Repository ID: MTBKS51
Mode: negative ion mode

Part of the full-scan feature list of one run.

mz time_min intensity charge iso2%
731.050 4.91 4.3e2 - -
222.054 4.91 2.3e2 - -
225.063 4.91 2.3e2 - -
517.130 4.91 2.1e2 1 -
165.053 4.91 1.6e2 - -
717.085 4.91 1.4e2 - -
561.118 4.91 1.3e2 - -
737.060 4.91 1.3e2 1 -
728.052 4.91 1.2e2 1 -
1070.109 4.91 1.0e2 - -
338.063 4.91 9.0e1 - -
665.121 4.91 7.9e1 - -
695.136 4.91 7.6e1 1 -
1072.126 4.91 7.5e1 - -
427.098 4.92 4.8e2 1 -
239.060 4.92 9.3e1 - -
748.053 4.92 8.7e1 - -
178.062 4.92 7.1e1 - -
401.120 4.93 1.3e2 - -
484.993 4.93 7.2e1 - -
455.996 4.94 1.5e2 - -
395.006 4.94 8.0e1 - -
492.056 4.96 1.4e3 1 18
533.169 4.98 1.4e2 1 -
223.052 4.99 1.3e3 - -
533.163 4.99 1.6e2 - -
421.991 4.99 7.9e1 - -
525.997 4.99 7.0e1 - -
561.124 4.99 6.8e1 - -
420.981 4.99 6.6e1 - -
401.124 5.00 8.6e1 - -
494.066 5.03 3.1e3 - -
495.077 5.03 9.2e2 - -
496.077 5.03 5.7e2 1 -
592.991 5.03 7.7e1 - -
357.134 5.07 2.1e2 1 -
519.182 5.07 1.3e2 - -
492.066 5.07 6.3e1 - -
207.028 5.12 1.1e2 1 -
416.101 5.15 1.6e2 - -
450.087 5.18 2.6e2 - -
979.337 5.23 7.3e1 - -
416.100 5.28 7.9e1 - -
462.058 5.29 4.5e3 - -
542.045 5.29 1.0e2 - -
416.108 5.29 6.5e1 - -
464.079 5.29 2.1e3 - -
463.082 5.29 2.1e3 - -
478.082 5.29 1.6e3 1 20
465.098 5.29 4.3e2 - -
561.006 5.29 3.4e2 - -
462.604 5.29 3.3e2 - -
466.093 5.29 1.8e2 - -
925.191 5.29 1.7e2 - -
978.086 5.29 1.5e2 - -
462.416 5.29 1.3e2 - -
462.737 5.29 1.1e2 - -
563.008 5.29 8.2e1 1 -
533.014 5.29 7.7e1 - -
927.183 5.29 7.1e1 - -
981.112 5.29 6.7e1 - -
947.174 5.30 8.2e1 - -
781.289 5.33 1.0e2 - -
419.130 5.33 8.4e1 - -
821.317 5.35 1.4e2 1 25
837.312 5.37 1.5e2 - -
691.087 5.43 8.2e1 - -
591.163 5.44 1.5e3 1 10
690.084 5.44 6.6e1 - -
736.082 5.45 9.5e1 - -
225.112 5.66 8.4e1 - -
543.168 5.69 7.7e1 1 -
492.101 5.72 1.6e2 1 -
508.096 5.73 1.9e2 - -
591.165 5.76 6.1e2 1 -
807.303 5.78 3.5e2 1 -
809.320 5.78 6.4e1 - -
464.101 5.87 3.9e2 1 -
851.324 5.94 1.3e2 - -
519.312 5.94 8.1e1 1 -
521.330 5.95 7.7e1 - -
835.330 5.97 1.6e2 1 22
633.251 5.97 7.9e1 - -
617.256 5.99 6.4e1 1 -
998.269 6.00 1.6e2 - -
547.036 6.00 1.1e2 - -
481.122 6.00 7.1e1 - -
999.285 6.00 6.8e1 - -
476.061 6.00 4.9e3 - -
478.096 6.00 3.7e3 - -
477.088 6.00 3.7e3 - -
476.623 6.00 1.8e3 - -
476.432 6.00 1.3e3 3 -
953.217 6.00 7.0e2 1 39
1006.130 6.00 5.5e2 1 44
575.024 6.00 5.2e2 - -
556.064 6.00 3.2e2 1 23
975.201 6.00 2.3e2 1 -
977.183 6.00 2.2e2 1 -
1094.366 6.00 1.3e2 - -
1483.246 6.00 1.3e2 1 109
577.025 6.00 1.2e2 - -
873.262 6.00 1.2e2 - -
529.026 6.00 9.2e1 - -
1487.249 6.00 8.5e1 1 54
578.034 6.00 7.8e1 - -
495.103 6.00 7.2e1 - -
480.104 6.01 2.7e2 - -
529.018 6.01 1.0e2 - -
1022.125 6.01 7.9e1 1 -
428.102 6.01 6.4e1 - -
991.172 6.02 7.6e1 - -
546.068 6.02 7.2e1 - -
479.115 6.03 4.6e2 - -
969.212 6.03 9.8e1 - -
576.029 6.04 1.7e2 - -
353.100 6.05 8.6e1 - -
492.098 6.05 1.8e3 1 19
546.079 6.05 6.8e1 - -
430.115 6.06 7.5e1 - -
591.013 6.07 7.0e1 - -
591.166 6.20 1.5e2 1 -
821.317 6.21 3.8e2 1 -
519.314 6.30 1.5e2 - -
640.107 6.37 7.9e1 - -
562.092 8.01 7.8e1 - -
530.083 8.95 2.8e2 - -
530.079 9.15 1.3e2 - -
530.086 9.30 1.2e2 - -
115.921 9.96 8.3e1 - -
485.283 12.95 7.8e1 - -
485.275 13.01 8.6e1 - -
485.279 13.27 9.2e1 - -
707.465 13.71 6.7e1 - -
707.463 14.45 8.9e1 1 -
707.456 14.67 9.9e1 - -
708.460 15.00 7.3e1 - -
144.923 15.03 7.0e1 - -
199.855 15.04 8.0e1 - -
199.851 15.16 8.9e1 - -
144.924 15.16 7.4e1 - -
708.467 15.18 7.1e1 - -
395.254 15.23 1.7e2 - -
815.492 15.23 8.7e1 - -
116.925 15.25 4.3e2 - -
707.460 15.38 1.4e2 - -
395.260 15.43 7.3e1 - -
683.477 15.46 7.2e1 - -
683.466 15.53 6.8e1 - -
479.366 15.55 9.8e1 - -
708.457 15.59 6.4e1 - -
627.440 15.63 8.6e1 - -
707.460 15.64 1.2e2 - -
627.432 15.66 1.1e2 - -
821.532 15.71 7.5e1 1 -
199.852 15.72 1.1e2 - -
815.491 15.77 8.7e1 - -
117.928 15.80 1.0e2 - -
683.475 15.84 7.3e1 - -
409.272 15.86 8.1e1 1 -
112.987 15.88 7.5e1 - -
200.857 15.92 1.4e2 - -
959.583 15.93 9.9e1 1 -
467.317 15.96 6.6e1 - -
959.594 15.97 9.4e1 - -
453.333 15.98 9.8e1 1 -
707.461 16.02 9.4e1 - -
409.274 16.05 9.7e1 - -
481.328 16.22 1.5e2 1 -
655.502 16.25 1.2e2 1 -
200.859 16.26 1.3e2 - -
200.858 16.33 1.2e2 - -
627.439 16.35 7.5e1 1 -
684.502 16.40 5.6e2 1 -
707.460 16.40 6.4e1 - -
683.497 16.42 1.1e3 - -
465.335 16.42 7.0e1 - -
495.308 16.45 1.3e2 1 -
423.325 16.46 1.4e2 - -
805.613 16.49 6.8e1 - -
965.786 16.49 6.4e1 - -
200.857 16.57 9.3e1 - -
572.423 16.58 1.9e3 1 -
613.459 16.58 8.2e1 1 -
452.321 16.60 9.1e2 1 -
1120.857 16.60 8.3e1 - -
711.497 16.61 8.5e1 - -
467.349 16.63 2.2e2 1 -
465.333 16.63 6.6e1 - -
980.778 16.68 8.4e1 - -
902.676 16.69 1.2e2 - -
1133.866 16.74 1.4e2 - -
1121.860 16.76 8.3e1 - -
805.617 16.80 7.6e1 - -
903.673 16.84 1.5e2 - -
966.785 16.85 9.7e1 - -
671.496 16.85 6.4e1 1 -
1119.857 16.86 2.4e2 - -
888.685 16.86 1.4e2 - -
1089.815 16.86 8.5e1 - -
981.775 16.86 8.0e1 - -
901.665 16.87 4.9e2 - -
684.498 16.87 9.1e1 1 -
1121.848 16.88 9.5e1 - -
1090.825 16.89 7.5e1 - -
1107.853 16.90 7.3e1 - -
966.795 16.90 9.0e1 - -
697.502 16.91 1.2e2 1 -
437.338 16.92 7.7e2 1 8
571.371 17.03 1.0e2 - -
572.424 17.04 3.4e2 - -
902.669 17.04 3.2e2 - -
887.680 17.04 2.2e2 - -
966.791 17.04 1.5e2 - -
1089.822 17.04 1.2e2 1 71
951.769 17.04 1.0e2 1 -
915.678 17.04 1.0e2 - -
1281.921 17.04 6.6e1 1 77
979.772 17.05 3.7e2 1 32
1119.855 17.05 3.5e2 1 45
1133.850 17.05 2.9e2 1 43
1105.850 17.05 2.8e2 1 -
112.986 17.05 1.4e2 - -
697.492 17.05 1.1e2 - -
915.665 17.05 1.0e2 - -
1147.851 17.05 8.5e1 1 -
1209.860 17.05 6.8e1 - -
585.358 17.06 1.7e2 1 -
684.505 17.06 1.1e2 - -
873.670 17.06 8.8e1 - -
815.593 17.06 6.8e1 1 -
466.333 17.06 1.6e3 1 5
479.312 17.10 8.1e2 1 10
806.615 17.10 6.4e1 - -
699.494 17.12 2.3e2 1 -
677.418 17.12 7.1e1 - -
697.505 17.15 2.0e2 1 -
981.764 17.15 8.8e1 - -
452.327 17.16 1.1e2 - -
572.416 17.17 1.5e2 1 -
887.666 17.17 9.2e1 - -
571.378 17.17 9.7e1 - -
1090.832 17.17 8.7e1 - -
481.326 17.18 1.5e2 - -
805.603 17.19 9.5e1 - -
451.347 17.20 9.0e2 1 -
599.363 17.20 7.7e1 - -
117.925 17.24 6.8e1 - -
1147.840 17.24 6.5e1 - -
479.342 17.27 2.8e2 1 -
697.492 17.28 8.6e1 - -
1209.871 17.28 7.0e1 1 -
1147.864 17.29 7.8e1 - -
669.517 17.32 9.6e2 1 16
887.686 17.34 6.4e1 - -
527.442 17.34 1.2e2 1 -
806.615 17.34 6.8e1 - -
683.497 17.39 1.2e2 - -
966.802 17.39 1.0e2 - -
1090.816 17.40 8.6e1 - -
699.508 17.43 6.8e1 - -
1089.821 17.44 1.1e2 - -
134.895 17.45 1.1e2 - -
200.858 17.45 7.8e1 - -
1147.845 17.45 7.1e1 - -
697.510 17.47 2.5e2 1 -
1090.833 17.47 9.6e1 - -
915.662 17.47 6.8e1 - -
1121.861 17.50 1.1e2 - -
1091.818 17.50 6.4e1 - -
1121.847 17.53 1.2e2 - -
1090.818 17.54 8.9e1 - -
465.343 17.55 2.5e2 1 -
1135.839 17.55 7.8e1 - -
915.673 17.55 7.0e1 - -
203.870 17.60 1.2e2 - -
212.837 17.60 6.5e1 - -
114.937 17.61 2.7e2 - -
205.869 17.61 1.3e2 - -
214.834 17.61 1.1e2 - -
465.337 17.61 1.5e2 - -
123.905 17.61 6.9e1 - -
669.486 17.64 6.3e2 1 16
952.771 17.64 7.4e1 - -
466.338 17.65 6.7e1 - -
685.516 17.66 1.8e2 1 -
981.778 17.66 9.7e1 1 -
901.666 17.66 8.5e1 - -
1105.850 17.69 2.8e2 - -
965.786 17.69 1.9e2 - -
1121.868 17.69 1.3e2 - -
917.661 17.69 9.2e1 - -
806.621 17.69 6.8e1 1 -
451.328 17.70 1.2e2 - -
1147.867 17.70 6.5e1 1 -
529.422 17.71 2.8e2 1 11
1134.852 17.71 1.5e2 - -
1107.854 17.72 1.1e2 - -
805.616 17.72 1.1e2 - -
1120.859 17.72 2.9e2 1 -
951.770 17.72 9.6e1 - -
885.667 17.73 1.6e2 1 75
916.654 17.73 1.1e2 - -
1106.852 17.74 2.3e2 - -
901.665 17.74 7.3e1 1 -
697.477 17.75 1.4e3 1 16
797.401 17.75 1.4e2 1 -
134.895 17.75 8.5e1 - -
720.465 17.75 7.1e1 1 -
1134.863 17.76 1.6e2 - -
1090.831 17.76 8.7e1 - -
806.612 17.76 7.0e1 - -
613.421 17.77 1.7e2 - -
815.493 17.82 6.1e2 - -
816.511 17.82 4.1e2 1 -
578.708 17.82 2.8e2 - -
613.693 17.82 2.5e2 - -
615.699 17.82 2.4e2 - -
580.703 17.82 2.1e2 - -
699.626 17.82 2.0e2 - -
687.627 17.82 1.8e2 - -
728.619 17.82 1.7e2 - -
800.574 17.82 1.5e2 - -
467.780 17.82 1.4e2 - -
533.714 17.82 1.4e2 - -
379.786 17.82 1.3e2 - -
304.865 17.82 1.2e2 - -
707.458 17.82 1.2e2 - -
417.796 17.82 1.2e2 - -
190.928 17.83 5.2e2 - -
146.937 17.83 3.2e2 - -
611.697 17.83 2.8e2 - -
461.782 17.83 1.9e2 1 52
387.791 17.83 1.9e2 - -
582.708 17.83 1.8e2 - -
537.713 17.83 1.8e2 - -
572.699 17.83 1.5e2 - -
466.783 17.83 1.0e2 - -
388.792 17.83 9.3e1 - -
421.789 17.83 1.7e2 - -
683.629 17.83 1.3e2 - -
504.716 17.83 1.2e2 - -
162.935 17.83 7.3e1 - -
420.785 17.84 1.7e2 - -
263.864 17.84 1.6e2 - -
180.901 17.84 1.5e2 - -
570.702 17.84 1.3e2 - -
566.709 17.84 1.3e2 - -
218.869 17.84 1.2e2 - -
102.949 17.85 3.0e2 - -
307.856 17.85 1.8e2 - -
174.876 17.85 9.1e1 - -
162.837 17.88 6.0e2 - -
199.803 17.88 5.1e2 - -
164.838 17.88 2.6e2 - -
125.874 17.88 2.0e2 - -
126.882 17.88 1.5e2 - -
127.872 17.88 1.4e2 - -
128.878 17.88 8.9e1 - -
314.736 17.88 7.2e1 - -
163.847 17.88 7.1e1 - -
160.842 17.89 4.3e2 - -
141.870 17.89 1.4e2 - -
176.838 17.89 1.3e2 - -
143.866 17.89 9.7e1 - -
157.865 17.89 6.9e1 - -
187.862 17.89 6.8e1 - -
116.929 17.91 1.0e2 - -
297.830 17.91 8.5e1 - -
207.835 17.91 7.6e1 - -
253.838 17.92 7.2e1 - -
218.868 17.94 1.0e2 - -
420.787 17.94 8.3e1 - -
173.871 17.94 1.4e2 - -
654.643 17.94 7.9e1 - -
424.783 17.94 7.3e1 - -
352.851 17.95 9.4e1 - -
469.778 17.95 8.7e1 - -
615.702 17.95 8.2e1 - -
174.879 17.95 8.1e1 - -
217.861 17.96 1.5e2 - -
541.708 17.96 1.2e2 - -
190.929 17.97 2.4e2 - -
102.949 17.97 2.1e2 - -
716.628 17.97 7.7e1 - -
146.939 17.98 1.7e2 - -
262.861 17.99 1.5e2 - -
334.794 17.99 8.5e1 - -
671.630 17.99 6.7e1 - -
638.647 17.99 6.5e1 - -
307.856 17.99 1.8e2 - -
145.931 17.99 7.2e1 - -
658.637 17.99 6.7e1 - -
570.708 18.01 1.4e2 - -
453.780 18.01 1.1e2 - -
364.796 18.02 7.1e1 - -
408.774 18.02 6.4e1 - -
525.706 18.04 8.3e1 - -
